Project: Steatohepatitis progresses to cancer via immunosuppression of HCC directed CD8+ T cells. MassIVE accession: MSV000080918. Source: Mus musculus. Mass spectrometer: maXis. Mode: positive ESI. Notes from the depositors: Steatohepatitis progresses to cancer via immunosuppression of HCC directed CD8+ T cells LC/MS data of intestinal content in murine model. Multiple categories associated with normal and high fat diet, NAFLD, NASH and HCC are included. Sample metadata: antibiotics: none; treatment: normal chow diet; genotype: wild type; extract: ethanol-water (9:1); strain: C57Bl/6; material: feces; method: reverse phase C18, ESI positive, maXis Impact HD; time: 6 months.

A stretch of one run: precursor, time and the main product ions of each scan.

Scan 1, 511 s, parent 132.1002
moz <- c(132.0993, 121.9505, 98.0077, 97.0071, 90.9750, 87.9987, 86.0963)
height <- c(790, 59, 102, 98, 108, 89, 1000)

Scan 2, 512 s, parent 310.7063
moz <- c(308.7041, 308.2050, 300.2004, 299.7017, 299.1993, 299.1589, 297.1954, 296.6956, 287.6912, 249.1677, 240.1623, 231.1577, 175.1436, 159.1144, 139.1121, 121.0987, 119.0838, 97.9906)
height <- c(76, 213, 148, 435, 1000, 72, 66, 83, 143, 199, 492, 149, 55, 65, 54, 70, 55, 142)

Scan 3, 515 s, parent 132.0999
moz <- c(132.0999, 126.9726, 115.9604, 112.0240, 112.0048, 107.0214, 98.0072, 87.0994, 86.0957)
height <- c(1000, 44, 79, 83, 99, 74, 55, 55, 783)

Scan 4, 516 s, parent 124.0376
moz <- c(124.0382, 113.9669, 96.0804)
height <- c(1000, 65, 50)

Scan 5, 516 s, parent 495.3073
moz <- c(495.3088, 493.3232, 466.3227, 421.2647, 369.1601, 323.2930, 283.0073, 268.8833, 247.0572, 230.0511, 229.0457, 198.0516, 184.0731, 173.0201, 155.0086, 109.0978, 98.9826, 89.0606)
height <- c(853, 85, 86, 94, 75, 61, 64, 57, 225, 96, 1000, 96, 117, 349, 858, 57, 246, 61)

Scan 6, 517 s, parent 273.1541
moz <- c(271.1486, 262.1486, 255.2366, 255.1965, 253.1407, 225.1812, 198.9693, 194.9676, 191.0417, 190.9563, 177.9807, 172.9492, 164.9578, 154.9372, 136.9294, 118.9180, 102.9258, 83.0843)
height <- c(166, 674, 198, 150, 193, 198, 289, 144, 155, 246, 144, 599, 241, 267, 1000, 428, 139, 150)

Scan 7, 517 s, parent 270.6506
moz <- c(269.1314, 262.1484, 261.8383, 260.1616, 257.1485, 253.1458, 228.9821, 211.1417, 210.9753, 192.0907, 190.9597, 184.0966, 175.9534, 172.9545, 158.9547, 154.9389, 131.0012, 118.9195)
height <- c(302, 344, 260, 635, 260, 375, 292, 281, 250, 240, 490, 240, 323, 240, 312, 1000, 250, 531)

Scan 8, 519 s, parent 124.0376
moz <- c(124.0380, 115.9571, 102.9399, 80.0499)
height <- c(1000, 35, 86, 41)

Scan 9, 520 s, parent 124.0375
moz <- c(124.0380, 121.0272, 115.9671, 96.0420)
height <- c(1000, 62, 46, 44)

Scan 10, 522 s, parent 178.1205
moz <- c(178.1192, 167.0841, 159.0155, 157.0632, 145.9597, 140.9960, 137.9176, 135.9870, 130.9979, 119.0460, 118.9184)
height <- c(1000, 94, 137, 110, 64, 85, 101, 64, 67, 274, 49)

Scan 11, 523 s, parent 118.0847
moz <- c(118.0836, 95.0128, 94.9439, 76.9331)
height <- c(1000, 41, 86, 62)

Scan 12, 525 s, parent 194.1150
moz <- c(194.1139, 189.9322, 189.0381, 175.0265, 174.9886, 174.9006, 172.9785, 172.0935, 159.0147, 153.9795, 151.9368, 151.0835, 135.0424, 131.0015, 92.9679, 85.9407)
height <- c(1000, 55, 34, 63, 29, 74, 92, 42, 95, 63, 50, 63, 306, 69, 55, 84)

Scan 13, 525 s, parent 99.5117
moz <- c(97.0082, 96.0099, 95.9739, 91.0070, 90.9463, 89.0129, 87.0036)
height <- c(1000, 680, 177, 203, 157, 183, 327)

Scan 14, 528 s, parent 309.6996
moz <- c(309.7037, 308.1708, 307.6992, 307.1977, 298.6918, 298.1910, 295.6939, 257.1620, 248.1593, 239.1546, 231.0703, 230.1488, 173.1286, 161.1281, 139.0164, 138.0680, 137.0619, 131.0827)
height <- c(124, 100, 218, 298, 498, 1000, 144, 156, 320, 282, 122, 156, 100, 96, 78, 84, 78, 91)

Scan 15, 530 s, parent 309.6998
moz <- c(307.6968, 307.1942, 300.1978, 298.6940, 298.1945, 287.1869, 274.8748, 271.1235, 255.1085, 253.2158, 248.1624, 233.1560, 232.1312, 215.1335, 169.0213, 139.1080, 115.9998, 115.0342)
height <- c(199, 527, 174, 427, 1000, 141, 137, 133, 158, 141, 543, 137, 137, 129, 149, 158, 129, 191)

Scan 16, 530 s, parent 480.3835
moz <- c(440.3623, 439.3563, 422.3468, 421.3451, 409.3493, 381.3184, 353.2874, 285.2192, 273.2162, 245.1875, 233.1886, 207.1731, 195.1693, 177.1606, 161.1330, 155.0162, 139.1124, 121.1006)
height <- c(269, 1000, 46, 151, 47, 113, 46, 71, 49, 194, 48, 67, 65, 78, 50, 55, 94, 49)

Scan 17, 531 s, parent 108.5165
moz <- c(107.0129, 87.0051, 78.0012)
height <- c(230, 1000, 180)

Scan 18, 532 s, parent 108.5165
moz <- c(108.5196, 99.5073, 98.5108, 97.5126, 96.0118, 90.9495, 89.5042, 87.0052, 86.5059)
height <- c(174, 138, 1000, 437, 193, 42, 119, 305, 122)

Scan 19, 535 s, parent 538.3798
moz <- c(538.3862, 536.3727, 535.8748, 520.3785, 461.3116, 390.7470, 380.3325, 376.0989, 356.3295, 355.3162, 313.2738, 260.0537, 260.0104, 193.0694, 184.0721, 124.9969, 121.0991, 104.1069)
height <- c(1000, 64, 70, 82, 72, 46, 46, 49, 60, 93, 49, 49, 52, 48, 500, 46, 51, 318)

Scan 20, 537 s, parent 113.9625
moz <- c(113.9628, 112.0151, 111.0167, 102.0082, 101.8944, 100.9431, 99.0047, 90.9456, 90.0289, 89.9980, 89.9781)
height <- c(1000, 139, 148, 167, 162, 181, 199, 241, 181, 130, 148)

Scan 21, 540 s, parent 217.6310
moz <- c(208.1114, 206.1256, 197.1161, 176.9493, 175.9486, 175.1479, 169.9905, 167.0199, 153.0007, 149.0103, 147.1116, 135.9302, 131.0005, 127.1080, 123.1136, 95.0856, 86.9740, 81.0720)
height <- c(106, 1000, 310, 65, 110, 84, 77, 181, 97, 352, 68, 110, 387, 90, 184, 58, 65, 84)

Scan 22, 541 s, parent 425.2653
moz <- c(425.2678, 423.3775, 423.2949, 423.2360, 423.1949, 407.2990, 403.8440, 352.0257, 343.1891, 327.2734, 286.1975, 213.0075, 206.1282, 197.1349, 187.1310, 126.0272, 121.0631, 88.0408)
height <- c(1000, 216, 116, 96, 146, 96, 123, 113, 133, 90, 146, 106, 90, 90, 83, 176, 90, 93)

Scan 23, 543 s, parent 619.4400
moz <- c(619.4382, 617.3179, 571.9342, 538.2756, 516.2441, 515.1212, 512.5236, 501.1758, 408.2082, 395.1412, 370.3177, 352.1694, 338.9267, 272.8725, 266.9347, 165.0918, 151.1481, 89.0573)
height <- c(1000, 49, 51, 35, 36, 33, 35, 33, 42, 42, 46, 34, 42, 33, 34, 49, 39, 34)

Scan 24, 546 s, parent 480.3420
moz <- c(480.3459, 465.3718, 450.9747, 417.3445, 372.2348, 357.8613, 340.2377, 337.2022, 326.3375, 319.9843, 308.3294, 284.1797, 283.1724, 263.0508, 255.0186, 155.0065, 133.0858, 103.0513)
height <- c(1000, 78, 94, 86, 81, 84, 162, 132, 175, 78, 337, 78, 615, 84, 78, 76, 213, 76)

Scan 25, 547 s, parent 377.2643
moz <- c(377.2671, 375.2564, 375.1653, 374.7642, 374.7137, 355.0974, 338.2790, 332.1673, 321.1945, 305.2393, 287.2494, 241.1486, 220.8777, 179.1850, 165.1086, 139.9342, 131.0076, 83.0854)
height <- c(1000, 134, 18, 54, 16, 16, 19, 20, 20, 16, 24, 23, 19, 15, 26, 18, 16, 23)

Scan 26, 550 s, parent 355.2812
moz <- c(355.2845, 337.2653, 289.1150, 271.1613, 263.2382, 245.2197, 235.2421, 215.0185, 197.1345, 189.1643, 183.0768, 179.1732, 165.1555, 150.9853, 135.1071, 123.1187, 109.0978, 83.0823)
height <- c(1000, 156, 113, 89, 540, 358, 99, 113, 113, 116, 113, 89, 103, 99, 116, 182, 149, 119)

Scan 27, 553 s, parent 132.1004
moz <- c(132.0989, 121.9679, 121.0242, 109.0182, 99.9965, 97.0126, 92.9451, 91.0563, 88.0044, 86.0968, 78.9999)
height <- c(1000, 87, 69, 87, 98, 66, 66, 52, 113, 630, 81)

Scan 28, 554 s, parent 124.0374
moz <- c(124.0371, 88.9518, 80.0522)
height <- c(1000, 68, 34)

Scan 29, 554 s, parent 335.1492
moz <- c(335.1490, 333.1508, 333.0438, 293.0962, 290.0326, 279.0800, 243.0487, 228.0514, 199.0247, 185.0052, 178.9852, 174.9899, 170.9710, 169.0002, 165.0895, 153.0039, 152.9812, 133.9810)
height <- c(1000, 358, 159, 239, 174, 144, 214, 159, 239, 214, 149, 219, 154, 209, 174, 149, 159, 139)

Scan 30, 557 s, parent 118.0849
moz <- c(118.0847, 76.9318)
height <- c(1000, 150)

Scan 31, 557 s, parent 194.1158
moz <- c(194.1135, 192.0278, 177.1679, 176.9671, 169.9497, 155.0774, 152.9429, 135.0419, 86.9509)
height <- c(1000, 133, 75, 72, 54, 82, 168, 348, 57)

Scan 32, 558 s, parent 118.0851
moz <- c(118.0856, 117.9913, 117.9600, 117.0447, 116.9747)
height <- c(1000, 61, 114, 55, 40)

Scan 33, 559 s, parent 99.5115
moz <- c(98.0109, 97.0112, 96.9978, 96.0084, 87.0050)
height <- c(349, 224, 191, 500, 1000)

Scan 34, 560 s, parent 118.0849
moz <- c(118.0851, 107.0245)
height <- c(1000, 69)

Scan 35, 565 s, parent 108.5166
moz <- c(106.0821, 105.0294, 98.9465, 98.0129, 96.0973, 87.0045, 77.9975)
height <- c(62, 161, 94, 578, 68, 1000, 151)

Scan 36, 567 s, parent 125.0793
moz <- c(125.0827, 118.9717, 116.9672, 115.9607, 84.9585, 84.0403, 78.0342)
height <- c(1000, 424, 365, 624, 894, 659, 294)

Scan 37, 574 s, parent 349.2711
moz <- c(349.2745, 347.2477, 347.0953, 345.1789, 329.1726, 328.8897, 323.2262, 313.0226, 307.2307, 281.0915, 275.0700, 267.7859, 266.9356, 239.9170, 196.9878, 171.0797, 145.1050, 81.0726)
height <- c(1000, 95, 37, 48, 76, 50, 58, 39, 50, 56, 74, 35, 65, 41, 63, 43, 41, 39)

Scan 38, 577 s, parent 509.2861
moz <- c(509.2838, 467.1193, 458.5271, 458.2888, 429.0457, 411.2023, 398.2191, 392.1478, 369.3645, 368.2035, 368.1673, 367.1891, 363.2839, 361.1693, 184.9471, 184.0737, 142.0253, 107.0875)
height <- c(1000, 114, 65, 59, 45, 52, 53, 55, 81, 97, 64, 257, 59, 62, 52, 90, 71, 112)

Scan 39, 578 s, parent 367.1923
moz <- c(367.1914, 365.2603, 365.2294, 365.1781, 365.1441, 364.8965, 344.1706, 329.2312, 323.8070, 289.1182, 261.8038, 260.0018, 233.0187, 217.0506, 176.1579, 137.0651, 132.9814, 91.0531)
height <- c(1000, 114, 74, 79, 262, 74, 74, 87, 105, 74, 105, 70, 114, 92, 118, 92, 118, 79)

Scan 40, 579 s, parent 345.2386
moz <- c(345.2370, 343.1908, 339.9201, 338.2380, 327.1991, 293.1371, 289.1422, 287.9291, 287.1254, 285.1087, 251.9078, 247.9499, 197.0193, 179.8920, 159.0341, 130.9985, 114.0157, 113.0635)
height <- c(1000, 68, 46, 100, 114, 89, 71, 57, 50, 107, 57, 93, 100, 79, 150, 75, 75, 121)

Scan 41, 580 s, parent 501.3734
moz <- c(501.3706, 499.3296, 481.3908, 457.1641, 425.7477, 411.3532, 393.3519, 355.1315, 325.3275, 323.2822, 281.1477, 273.1850, 246.8778, 230.0140, 226.9449, 193.1554, 167.0253, 84.0456)
height <- c(1000, 85, 43, 46, 49, 79, 82, 43, 48, 56, 51, 39, 49, 56, 48, 43, 44, 48)

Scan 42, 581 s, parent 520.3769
moz <- c(520.3773, 502.3670, 502.2709, 461.3151, 431.1925, 381.1680, 380.2779, 379.2844, 367.3791, 366.3687, 366.3336, 349.3662, 348.3612, 346.7384, 249.1448, 142.0254, 119.0822, 95.0849)
height <- c(1000, 125, 91, 53, 52, 50, 71, 86, 91, 118, 64, 223, 438, 71, 64, 194, 50, 46)

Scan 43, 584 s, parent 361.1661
moz <- c(361.1631, 359.1590, 277.0726, 249.0421, 229.0372, 223.0233, 217.0384, 211.0252, 211.0022, 203.0170, 200.9956, 191.0394, 189.0029, 186.9924, 182.9901, 169.0197, 166.9966, 164.9952)
height <- c(1000, 164, 125, 197, 212, 449, 123, 212, 133, 220, 127, 137, 204, 129, 123, 152, 247, 316)

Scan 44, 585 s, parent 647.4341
moz <- c(362.2022, 361.2029, 344.1945, 343.1931)
height <- c(92, 353, 209, 1000)

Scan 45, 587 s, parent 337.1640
moz <- c(337.1651, 335.1706, 320.2098, 268.0899, 236.1148, 225.0409, 219.0301, 213.0412, 209.0803, 202.9967, 200.9980, 199.0244, 198.9984, 192.9974, 191.0003, 189.0021, 185.0088, 171.0218)
height <- c(1000, 65, 68, 72, 62, 84, 118, 85, 78, 65, 88, 88, 223, 71, 135, 249, 157, 66)

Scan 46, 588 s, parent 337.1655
moz <- c(337.1622, 335.1593, 239.0530, 227.0602, 215.0138, 211.0285, 199.0020, 191.0102, 189.0027, 185.0127, 184.9836, 184.0325, 174.9916, 169.0134, 167.0352, 166.9966, 165.0199, 142.9986)
height <- c(1000, 79, 119, 76, 106, 91, 143, 91, 155, 67, 87, 66, 97, 75, 68, 74, 66, 81)

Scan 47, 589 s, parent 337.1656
moz <- c(337.1668, 335.1429, 333.1462, 243.0512, 241.0578, 239.0603, 225.0344, 207.0680, 203.0179, 199.0002, 189.0045, 184.9907, 174.9906, 157.0171, 154.9998, 153.9913, 152.9933, 139.0022)
height <- c(1000, 67, 96, 61, 96, 79, 164, 91, 97, 199, 291, 66, 125, 67, 98, 84, 67, 93)

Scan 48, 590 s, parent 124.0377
moz <- c(124.0385, 116.9544)
height <- c(1000, 67)

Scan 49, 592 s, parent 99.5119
moz <- c(97.0092, 91.9983, 88.0233, 88.0042, 87.0032, 79.0174)
height <- c(1000, 384, 356, 288, 247, 384)

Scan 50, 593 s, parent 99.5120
moz <- c(98.0026, 97.0091, 92.9492, 88.0008, 87.0028, 74.9384)
height <- c(229, 1000, 196, 203, 242, 137)

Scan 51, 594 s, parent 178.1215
moz <- c(178.1182, 171.9436, 156.1237, 155.9698, 155.9328, 148.9798, 135.9267, 134.0974, 131.0042, 128.0327, 119.0458, 118.9382, 86.9761)
height <- c(1000, 72, 64, 61, 64, 45, 103, 66, 64, 74, 56, 80, 90)

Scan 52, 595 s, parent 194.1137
moz <- c(194.1152, 174.9639, 174.9011, 153.1035, 135.0430, 126.9753)
height <- c(1000, 53, 47, 60, 367, 107)

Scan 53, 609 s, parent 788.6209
moz <- c(788.6183, 185.0755, 184.0706)
height <- c(171, 84, 1000)

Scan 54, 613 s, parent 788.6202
moz <- c(788.6196, 786.6107, 605.5522, 185.0731, 184.0720)
height <- c(291, 41, 50, 79, 1000)

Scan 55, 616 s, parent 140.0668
moz <- c(140.0672, 126.9565, 125.9619, 123.0096, 116.9694, 112.9663, 108.9589, 96.0803, 82.9398, 80.9489)
height <- c(1000, 49, 81, 92, 61, 78, 52, 72, 63, 55)

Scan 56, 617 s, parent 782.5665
moz <- c(782.5682, 726.5204, 725.5085, 724.5062, 724.3977, 723.4971, 600.5003, 599.5007, 579.5374, 578.5182, 577.5196, 526.3349, 184.0704, 146.9801, 86.0959)
height <- c(1000, 27, 61, 107, 21, 271, 81, 260, 48, 66, 125, 29, 253, 473, 59)

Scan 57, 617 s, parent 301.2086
moz <- c(301.2079, 299.3115, 299.2564, 299.2173, 276.2666, 260.2602, 258.2506, 257.1813, 253.9669, 230.1469, 228.1371, 216.1185, 213.1219, 206.9054, 151.1123, 146.1194, 114.1316, 111.0785)
height <- c(1000, 181, 48, 60, 44, 54, 135, 79, 42, 67, 39, 46, 39, 48, 50, 42, 48, 54)

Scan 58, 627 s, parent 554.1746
moz <- c(374.1088, 373.0969, 372.0996, 371.1006, 356.0644, 355.0693, 301.0576, 299.0613, 297.0821, 285.0080, 282.0521, 281.0515, 266.9959, 225.0413, 224.0669, 223.0618, 207.0292, 167.0562)
height <- c(58, 187, 231, 1000, 93, 386, 82, 276, 154, 193, 62, 106, 106, 264, 99, 513, 133, 64)

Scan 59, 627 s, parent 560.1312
moz <- c(560.1279, 557.4058, 557.3162, 375.0994, 374.1001, 373.1012, 372.1003, 358.0591, 357.0627, 354.0411, 301.0551, 300.0717, 299.0605, 227.0363, 225.0401, 224.0649, 176.8780, 155.0048)
height <- c(1000, 59, 78, 103, 191, 148, 60, 76, 78, 60, 62, 71, 55, 64, 212, 79, 55, 55)

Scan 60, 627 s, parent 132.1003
moz <- c(132.0991, 121.0265, 120.0211, 111.0189, 88.0054, 86.0972)
height <- c(982, 44, 44, 80, 116, 1000)
